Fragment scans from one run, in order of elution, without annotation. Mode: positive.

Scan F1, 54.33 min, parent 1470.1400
734.6183 589
735.6345 999
736.6077 551
737.3842 25
748.6101 99
749.6503 160
750.6222 92
820.8057 18
917.6615 27
918.7678 71
919.7106 48
1411.1482 62

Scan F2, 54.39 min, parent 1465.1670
713.7114 21
731.6576 541
732.7039 17
733.6438 15
734.6226 726
745.5895 35
748.6130 82
837.8035 15
858.6411 12
914.7847 23
917.6510 999
918.5167 13
1406.2941 16

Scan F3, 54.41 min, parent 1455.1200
718.6158 159
719.6572 330
720.6252 795
721.5577 771
732.6885 19
733.9548 127
734.5824 540
735.6661 999
736.5752 238
737.6128 49
748.6427 86
749.7394 206
805.3956 26
806.9559 19
853.5627 24
917.6415 47
918.6169 115
1396.0920 171

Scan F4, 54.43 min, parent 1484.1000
716.6023 111
718.6405 190
734.7212 598
735.6617 241
736.7516 101
737.6721 84
747.8232 115
748.7002 554
749.6401 678
750.6538 999
751.8475 53
753.7004 44
764.8259 122
766.5869 195
768.8234 189
932.8407 72
1116.5200 60
1425.2698 74

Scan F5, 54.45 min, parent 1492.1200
573.5851 41
574.5669 33
697.5723 51
698.5895 54
699.5592 22
734.6121 754
735.6567 23
748.6165 140
749.6846 33
750.7029 23
756.6681 161
757.6173 328
758.6284 999
759.7192 24
772.6296 121
917.6750 48
941.7457 56
1433.1307 47

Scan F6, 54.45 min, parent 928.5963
234.1528 218
351.3696 172
364.3590 358
488.1296 168
542.7227 158
636.8739 314
655.3838 318
660.6427 230
720.8840 564
771.5060 247
798.6829 318
814.6906 245
831.5137 149
834.7294 187
854.9814 197
869.7091 976
910.8866 999
911.6636 568

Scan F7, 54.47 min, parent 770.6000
184.0007 999
184.9798 237
185.9537 108
386.2173 12
483.4256 13
587.5378 20
629.5813 89
647.5593 31
710.6489 17
711.5266 137
727.5199 224

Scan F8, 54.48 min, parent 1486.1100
124.9992 76
134.9651 74
184.0730 999
186.0784 68
381.8301 63
508.6104 57
522.7701 58
571.0078 63
618.2770 61
675.6769 61
1038.8258 65
1243.8630 60
1260.0844 72
1262.5498 106
1291.5435 65
1297.3137 322
1330.5596 85
1468.0532 94

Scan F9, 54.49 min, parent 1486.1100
718.7007 751
734.6278 391
735.8588 483
736.6998 448
737.5747 370
748.5668 206
750.4056 203
751.6562 539
752.6577 322
754.6592 246
756.5876 201
766.6282 309
768.6802 999
842.6989 187
951.6761 274
1118.7332 363
1119.3802 735
1427.2968 445

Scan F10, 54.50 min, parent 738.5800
125.0000 39
127.0042 19
146.9818 11
184.0734 999
185.0771 429
186.0777 477
187.0811 110
188.0820 15

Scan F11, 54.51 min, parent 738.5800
183.9722 999
184.9818 579
185.9991 621
187.0073 165
188.0594 29
378.3391 25
498.4698 10
499.3924 28
555.5859 11
597.5403 18
679.4883 216
695.5596 26
720.5502 21

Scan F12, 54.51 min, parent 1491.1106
146.9818 999
147.9845 27
184.0732 396
198.0887 99
239.2373 24
441.2374 60
442.2406 24
500.3157 28
551.5031 305
552.5067 224
573.4849 618
574.4880 481
697.4764 445
698.4798 371
756.5494 295
757.5543 317
1262.4357 22
1297.6680 73

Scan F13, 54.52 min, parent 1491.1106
551.5422 38
552.6045 36
573.5073 153
574.5198 110
697.5258 186
698.5020 182
734.7631 18
748.6371 109
749.6370 99
756.5896 990
757.5840 999
758.6394 23
1432.0826 17

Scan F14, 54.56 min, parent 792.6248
184.0249 787
185.0812 19
526.3986 16
552.3820 57
606.6315 12
607.6860 39
651.6110 736
732.5320 12
733.5743 61
734.6084 999
735.5603 23
774.4800 29

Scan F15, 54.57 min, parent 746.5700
164.0026 10
184.0145 999
371.2454 10
386.2278 44
478.3506 19
481.0880 27
490.4344 11
563.5740 19
605.5273 126
623.6152 62
687.5272 36
703.4742 617
728.6216 14

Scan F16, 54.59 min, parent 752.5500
183.9876 152
361.3190 134
362.2569 247
363.2446 194
364.2245 780
365.2272 862
366.2405 455
387.3616 254
388.2674 460
389.2484 345
390.2557 615
391.2341 999
392.2253 632
611.5203 275
624.1268 119
693.6011 118
734.5734 896
735.6815 64

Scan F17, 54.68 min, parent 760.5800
183.9531 999
184.9734 74
185.9717 16
504.2792 11
576.5934 18
577.6196 12
699.4769 39
700.5328 177
701.5117 109

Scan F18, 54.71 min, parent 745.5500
184.0394 999
185.0106 219
185.9942 38
478.4911 150
562.4930 155
577.6848 36
602.6600 24
603.7073 58
604.6716 105
617.3866 45
621.4644 19
647.6290 27
686.5282 652
687.3710 27
703.6895 28
709.7588 19
727.7168 79
728.7560 26

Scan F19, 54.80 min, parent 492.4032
142.9733 57
149.0232 267
167.9362 65
184.0734 999
255.8353 53

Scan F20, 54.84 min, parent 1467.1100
731.6898 72
732.6385 956
733.6334 930
734.6498 892
735.6143 999
736.7157 92
746.6138 104
747.7190 161
748.6531 140
749.7085 117
819.8157 20
820.7455 22
915.7515 79
916.7726 55
917.6908 95
918.6984 226
919.6835 131
1408.1575 116

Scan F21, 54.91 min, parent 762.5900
184.0002 999
184.9566 251
185.9612 107
378.2196 41
385.2718 15
478.4033 22
497.4026 10
703.5371 14
719.4536 27
744.6909 18

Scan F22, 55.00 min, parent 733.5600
184.0478 999
185.1026 132
290.3442 20
292.3071 13
372.4246 19
564.2977 19
592.6118 18
597.7776 11
715.7729 67

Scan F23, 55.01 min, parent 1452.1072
692.6458 14
716.6449 28
717.5664 57
718.6100 999
719.6125 16
720.8166 11
732.6395 74
733.6792 13
734.6132 531
735.5836 71
736.6011 21
748.6781 130
749.7572 12
803.8201 10
901.6941 20
917.6987 64
1393.1432 49

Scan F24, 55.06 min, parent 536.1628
147.0656 57
149.0450 598
167.0555 117
184.0732 47
221.0845 126
223.0636 103
225.0428 49
239.0948 56
281.0514 817
283.0305 14
299.0620 999
326.9660 85
341.0184 112
344.9765 248
355.0689 25
359.0288 157
415.0369 409
503.1071 13

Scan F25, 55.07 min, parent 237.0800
116.9682 980
134.9787 105
152.9893 34
195.0360 999
237.0829 54

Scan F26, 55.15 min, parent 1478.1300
718.6556 138
732.6516 22
734.6128 599
735.6410 51
742.7534 15
743.8079 71
744.6652 999
745.9619 19
748.7023 106
758.6952 132
760.5800 116
761.8030 16
774.6971 17
829.8040 15
917.8032 102
927.7484 27
943.7029 22
1419.2589 54

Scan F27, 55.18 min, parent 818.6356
184.0139 130
562.4293 14
633.6366 107
677.6156 729
678.8145 14
695.6256 11
758.5846 89
759.5883 102
760.6312 999
761.5864 24
774.6514 18
775.6339 18
800.7255 44

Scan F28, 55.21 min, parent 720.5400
169.9897 14
184.0398 356
184.9767 20
551.5667 401
577.5980 98
578.6360 154
579.5597 999
580.3728 48
596.5635 26

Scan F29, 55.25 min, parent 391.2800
71.0634 158
113.0818 331
148.9915 968
166.9738 203
233.2524 13
260.9834 269
275.1567 14
279.1226 999
280.2865 13
289.1534 11
292.3188 65
293.3069 164
333.3724 11
373.3200 44
374.2819 19

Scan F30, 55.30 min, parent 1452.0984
693.5801 41
694.6510 80
718.5580 170
719.5830 196
720.6215 834
734.6067 999
735.8026 115
736.6404 110
748.6088 90
750.5786 34
751.6685 37
760.9296 58
761.5912 96
774.5635 33
826.3768 33
903.9535 33
917.6718 93
1395.2109 75

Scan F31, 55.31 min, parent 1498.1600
734.6943 333
735.6742 799
736.6514 872
737.6696 661
738.6725 239
749.6938 151
750.6844 137
751.7616 132
760.6648 166
761.6849 752
762.6696 999
763.6885 837
764.7252 383
775.7125 108
776.6974 178
777.8102 161
920.7372 58
1439.1906 113

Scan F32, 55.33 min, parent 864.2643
267.0508 66
281.0257 115
340.9703 87
355.0275 999
356.0518 23
371.0761 232
429.0486 223
445.1008 240
503.0853 291
519.2009 82
577.0692 192
593.1390 48
782.6938 105
799.1487 44
813.0651 29
814.5325 184
815.2463 878
829.3242 301

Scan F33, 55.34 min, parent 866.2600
281.0784 109
355.0490 349
356.0252 199
357.0240 327
371.0878 102
373.1435 89
429.1067 87
430.2160 63
431.0976 113
445.1588 70
447.1311 110
503.2279 91
505.1676 165
521.0785 70
578.1785 67
579.2376 110
817.1359 999
831.1764 292

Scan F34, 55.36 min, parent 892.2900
221.1094 16
267.0137 82
281.0240 152
341.0125 93
355.0331 999
355.9635 18
371.1057 210
429.1397 267
445.1376 271
503.1049 278
519.1206 87
577.1063 202
593.2448 46
814.0045 25
814.7070 55
815.3350 386
829.2411 250
874.5652 26

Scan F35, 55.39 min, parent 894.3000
267.1063 121
281.0705 150
282.0534 113
355.1478 778
356.1537 431
357.1234 601
371.0385 179
429.1653 172
445.2710 195
446.3584 144
447.0918 186
503.2157 240
504.1861 158
505.1873 231
578.1558 143
579.0602 181
817.1693 999
831.2472 351

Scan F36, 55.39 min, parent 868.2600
283.1365 121
355.0329 248
356.1207 232
357.1073 633
358.1793 161
359.0379 162
373.0848 134
431.1742 136
432.1440 83
506.1733 90
507.1141 91
579.3168 133
580.9606 112
683.7588 105
817.8434 128
818.7113 282
819.3337 999
833.3711 299

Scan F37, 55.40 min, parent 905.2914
353.0082 446
354.0825 459
479.3061 238
637.4465 287
638.2549 263
650.2899 351
660.7996 277
698.0082 601
758.6373 253
816.5320 279
844.5421 242
845.5409 499
846.5103 537
860.7078 611
870.3330 247
886.9749 350
887.6896 999
888.8085 240

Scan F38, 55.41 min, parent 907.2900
267.0945 168
341.2032 233
355.1877 499
356.2547 488
429.2712 750
430.2025 857
622.2932 166
638.4151 272
679.6235 323
742.2552 167
751.7373 195
761.8098 254
812.3224 220
847.8252 231
848.8389 447
862.9142 212
871.4846 266
889.9536 999

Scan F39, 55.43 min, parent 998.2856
249.0753 26
250.9186 33
267.0486 75
281.0854 200
327.0315 28
341.0621 85
355.0846 287
371.1315 156
415.0403 26
429.0981 495
445.1234 149
503.1717 473
651.2421 47
725.1213 38
782.6558 28
946.9546 48
962.0812 80
963.1790 999

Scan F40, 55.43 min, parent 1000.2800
281.1851 63
282.1379 40
341.1318 72
342.1538 33
343.1344 51
355.0823 132
356.1427 59
357.1118 111
371.1877 115
429.1815 229
430.1675 137
431.1565 133
445.0798 48
503.1531 75
504.2578 76
505.1315 141
964.0588 75
965.2542 999

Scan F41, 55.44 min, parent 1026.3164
251.0077 115
267.0423 169
281.0293 540
324.9313 210
341.0474 295
342.0912 172
355.0353 557
356.2013 237
360.1931 89
371.0390 488
372.1439 262
429.1267 827
430.1970 961
445.3083 248
503.2802 999
504.2168 594
519.0088 200
964.1219 910

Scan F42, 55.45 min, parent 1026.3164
249.0056 39
250.9697 34
265.0919 53
267.0183 162
281.0451 435
325.0600 89
341.0405 349
355.1032 662
371.1143 351
415.1346 85
429.1135 999
445.1395 295
503.1189 891
519.2152 70
593.0374 42
651.1126 40
741.2008 63
963.3401 592

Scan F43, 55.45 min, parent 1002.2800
281.2408 66
282.1041 61
283.1564 58
355.3738 79
356.2632 52
357.1581 80
373.1331 75
429.1843 155
430.1856 73
431.2172 170
433.0779 66
445.2602 54
447.2329 77
505.3326 191
506.2322 62
966.0541 230
966.7699 64
967.3811 999

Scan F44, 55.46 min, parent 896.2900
283.0827 309
355.1714 542
356.2546 199
357.0610 794
358.1854 220
373.1938 167
447.1160 173
449.2858 139
505.2617 218
506.2369 130
507.1373 153
522.3149 120
581.2595 121
711.7545 294
803.2230 190
819.1676 999
833.3258 546
878.6075 131

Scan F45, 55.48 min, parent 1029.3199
281.1201 722
282.1379 355
283.1508 594
343.1110 457
355.1729 999
357.1497 520
371.1041 615
373.2057 346
429.2051 959
430.2662 500
431.2151 546
447.1701 408
503.1777 373
505.2388 897
506.1826 570
520.0678 372
965.7251 514
966.4075 819

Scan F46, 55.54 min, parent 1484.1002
706.3737 99
716.7634 204
720.6577 172
721.8558 182
734.6250 415
735.5862 132
736.6456 508
749.0213 421
749.7338 999
750.7203 811
766.7386 669
774.4603 102
775.7773 297
901.6987 155
931.4637 215
935.6331 196
962.7716 183
1441.0249 95

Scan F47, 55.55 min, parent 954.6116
293.2085 112
425.4531 152
452.2958 137
475.2977 112
521.2069 129
550.4620 112
612.5010 119
649.3882 181
683.8333 173
710.7123 202
760.6199 117
802.8065 186
825.8204 149
848.5596 226
856.8160 148
894.6104 216
898.9034 191
936.7743 999

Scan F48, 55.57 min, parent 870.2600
102.9638 30
141.1410 27
147.8206 27
184.0730 999
226.9374 30
272.1819 26
349.3295 25
359.7192 33
374.0147 28
375.3398 27
390.9364 31
477.7835 30
518.5533 25
682.9055 27
714.7368 27
763.5767 36
808.1392 32

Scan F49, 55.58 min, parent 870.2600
184.1254 92
355.1113 94
356.0793 157
357.0746 374
358.0444 247
359.0608 326
360.0527 90
373.2057 91
449.2106 104
506.2159 83
507.1941 133
581.2574 108
583.5482 121
810.6726 90
820.5336 292
821.2646 999
835.2272 326
852.7183 100

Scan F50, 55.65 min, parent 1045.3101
371.2086 235
372.2408 346
446.3076 160
462.2847 310
468.1693 225
551.4168 240
607.4971 190
760.8850 387
779.2374 458
824.8596 227
897.0187 160
915.5457 167
942.7399 339
985.7930 313
1008.4150 239
1013.9194 323
1027.7922 570
1029.1694 999

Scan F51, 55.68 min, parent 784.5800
184.0306 314
185.0073 16
599.6055 28
600.5588 141
601.5525 88
643.6488 13
723.6061 92
724.5806 999
725.5371 582
726.4927 13
741.6199 13
766.6635 15

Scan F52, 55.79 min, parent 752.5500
361.2565 21
362.2620 28
363.2759 53
364.2626 211
365.2509 269
366.2393 129
387.2971 51
388.2622 166
389.2888 86
390.2625 202
391.2762 98
392.2956 89
393.2815 18
416.2896 38
611.5499 999
612.4807 19
733.5823 12
734.5792 175

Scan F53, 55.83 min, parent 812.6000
184.0707 999
185.0264 196
186.0579 42
525.4065 17
526.4611 11
528.4353 18
627.5696 15
752.7021 12
753.5441 14

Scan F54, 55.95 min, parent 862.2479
184.0121 725
251.0399 63
266.9673 261
281.1051 151
341.0684 375
355.1406 667
371.0926 773
429.0938 802
445.1950 999
447.0889 125
519.2208 201
677.6356 212
760.7317 90
775.7874 64
801.6342 96
802.5769 75
843.8204 97
844.6698 197

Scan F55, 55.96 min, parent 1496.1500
734.6417 552
735.6183 964
736.5978 449
748.6597 72
749.6129 125
750.6282 78
760.6218 579
761.6200 999
762.6259 566
774.6726 85
775.6209 141
776.6337 96
918.6436 61
919.7192 41
943.6777 24
944.7612 67
945.6621 46
1437.1786 136

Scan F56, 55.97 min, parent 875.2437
183.9540 461
184.9421 195
292.1177 741
293.1841 173
504.4525 212
505.5057 228
578.5664 225
689.6432 256
690.6516 213
691.5134 189
721.6957 199
814.5980 999
815.6395 313
816.6162 193
831.4968 129
839.6371 171
856.7898 799
857.7646 548

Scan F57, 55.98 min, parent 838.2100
183.9900 938
342.9987 326
355.0656 312
357.0379 514
371.1001 436
372.0870 471
373.0812 909
374.0480 365
431.0964 698
432.0854 352
433.0788 320
445.1414 352
446.1012 389
447.1348 999
448.1319 496
449.1122 659
652.5715 634
653.5747 874

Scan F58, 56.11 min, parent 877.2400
299.9911 999
478.4541 488
479.3804 454
504.4939 837
505.4482 617
560.2578 766
561.4427 382
590.6683 157
594.3238 175
733.6259 162
760.4738 310
814.7256 224
816.4941 235
817.6285 566
818.6315 200
834.5748 168
858.7666 248
859.6005 522

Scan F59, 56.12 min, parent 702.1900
184.0731 34
224.9263 10
237.0791 999
238.0798 275
239.0758 372
311.0990 39
313.0982 23
341.0190 12
361.0259 11

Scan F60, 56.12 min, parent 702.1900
207.0386 72
237.0201 999
238.0558 299
239.0375 456
311.0990 100
312.1723 55
313.0569 107
355.0344 44
357.0528 51
364.2484 42
365.2577 33
385.1602 39
387.1258 63
431.0681 31
561.5931 89
683.6959 37
684.5513 37
685.3654 49

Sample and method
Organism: Mus musculus
Instrument: LTQ Orbitrap Velos
Study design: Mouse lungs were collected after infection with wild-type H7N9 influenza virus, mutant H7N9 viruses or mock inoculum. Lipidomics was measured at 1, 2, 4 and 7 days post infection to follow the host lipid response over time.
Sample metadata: method: lipidomics LC-MS/MS positive mode, LTQ Orbitrap Velos; time: 1 days; material: lung
Project: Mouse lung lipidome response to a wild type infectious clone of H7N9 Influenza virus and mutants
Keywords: omics, lipidomics, H7N9
